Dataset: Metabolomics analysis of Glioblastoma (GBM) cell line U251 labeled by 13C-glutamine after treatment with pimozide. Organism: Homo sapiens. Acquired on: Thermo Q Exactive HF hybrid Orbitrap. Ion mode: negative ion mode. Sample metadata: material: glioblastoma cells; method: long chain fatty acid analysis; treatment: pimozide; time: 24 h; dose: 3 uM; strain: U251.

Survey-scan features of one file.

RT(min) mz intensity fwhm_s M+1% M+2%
13.42 463.307 3.1e5 3 35 -
13.42 397.243 1.4e5 3 28 -
13.42 632.395 1.3e5 14 - -
13.43 401.291 3.0e5 4 - -
13.43 368.317 1.1e5 3 - -
13.43 362.271 9.0e4 3 - -
13.44 387.276 2.9e5 4 - -
13.44 444.310 1.2e5 6 - -
13.45 429.286 9.6e4 3 28 -
13.46 323.259 1.9e5 4 21 13
13.46 722.455 1.3e5 14 - -
13.46 457.318 1.1e5 3 30 -
13.47 391.250 2.5e5 3 29 -
13.47 405.265 1.3e5 3 - -
13.49 420.312 2.0e5 3 25 -
13.49 434.328 1.2e5 3 37 -
13.49 557.335 6.2e5 3 30 7
13.49 692.454 3.5e5 3 42 15
13.50 313.239 1.8e5 3 21 -
13.50 298.247 5.0e5 4 - -
13.50 417.146 1.3e5 7 - -
13.50 388.160 1.1e5 5 - -
13.50 600.330 1.1e5 10 - -
13.51 372.276 4.7e5 3 - -
13.51 199.134 1.3e5 3 - -
13.51 734.463 5.4e5 14 41 -
13.51 379.289 5.3e5 3 19 -
13.51 406.950 5.2e5 33 - -
13.51 393.305 4.4e5 3 20 -
13.51 387.157 4.2e5 6 - -
13.51 443.302 3.2e5 7 - -
13.51 404.953 2.8e5 33 16 -
13.51 381.295 2.4e5 3 - -
13.51 255.233 2.3e5 21 - -
13.51 395.310 1.8e5 3 20 29
13.51 285.244 1.3e5 3 19 -
13.51 365.249 5.0e5 3 20 37
13.52 408.947 4.2e5 33 14 -
13.52 373.279 1.2e5 3 - -
13.53 721.451 3.9e5 15 - -
13.53 329.191 2.6e5 3 28 -
13.53 613.338 1.6e5 5 - -
13.53 431.339 1.5e5 3 - -
13.54 220.961 8.7e4 26 - -
13.54 445.354 1.1e5 3 - -
13.55 558.358 2.9e5 3 32 -
13.55 185.119 9.1e4 4 - -
13.56 327.291 1.7e5 4 21 -
13.58 508.341 5.9e5 3 31 5
13.58 449.294 5.4e5 3 32 -
13.58 463.307 3.9e5 3 36 -
13.59 457.317 1.2e5 4 32 -
13.59 626.312 1.0e5 8 - -
13.59 728.412 9.4e4 2 35 -
13.60 534.356 2.3e5 3 30 -
13.60 399.276 2.1e5 4 24 -
13.60 413.290 1.7e5 3 29 -
13.61 371.281 1.2e5 4 - -
13.61 387.005 2.1e5 17 - -
13.62 264.161 3.8e5 3 - -
13.62 187.098 3.8e5 3 11 -
13.62 417.146 1.7e5 3 - -
13.62 319.228 1.7e5 3 26 -
13.62 283.238 9.5e4 3 - -
13.62 446.292 1.3e5 4 31 -
13.62 534.395 9.5e4 3 - -
13.62 664.382 8.7e4 3 - -
13.62 372.989 2.8e5 34 - -
13.62 281.231 2.2e5 3 - -
13.62 612.418 1.3e5 3 - -
13.62 678.398 1.4e5 3 41 -
13.63 345.206 2.0e5 3 21 -
13.63 349.275 5.3e5 3 25 -
13.63 593.395 1.3e5 3 32 -
13.63 359.221 1.3e5 3 - -
13.63 387.276 1.1e5 3 - -
13.63 439.307 3.1e5 3 28 -
13.63 559.306 2.4e5 5 31 -
13.63 412.307 2.0e5 3 - -
13.63 501.319 1.9e5 3 - -
13.63 479.337 1.7e5 2 33 -
13.63 668.324 1.6e5 3 - -
13.63 372.161 1.3e5 4 - -
13.63 377.282 1.3e5 3 23 -
13.63 401.291 1.3e5 3 - -
13.63 543.256 1.1e5 2 55 -
13.63 508.304 1.1e5 4 33 -
13.63 586.364 8.8e4 2 - -
13.64 311.259 1.3e5 5 - -
13.64 533.259 1.1e5 3 - -
13.65 515.334 1.4e5 3 - -
13.65 739.611 1.2e5 2 - -
13.65 347.259 1.5e5 3 - -
13.65 667.554 2.5e5 4 54 28
13.65 289.217 2.5e5 3 25 -
13.65 636.427 5.0e5 3 37 -
13.65 651.353 4.3e5 5 - -
13.65 623.417 3.0e5 4 30 -
13.66 370.297 2.1e5 3 14 -
13.66 347.172 1.0e5 6 - -
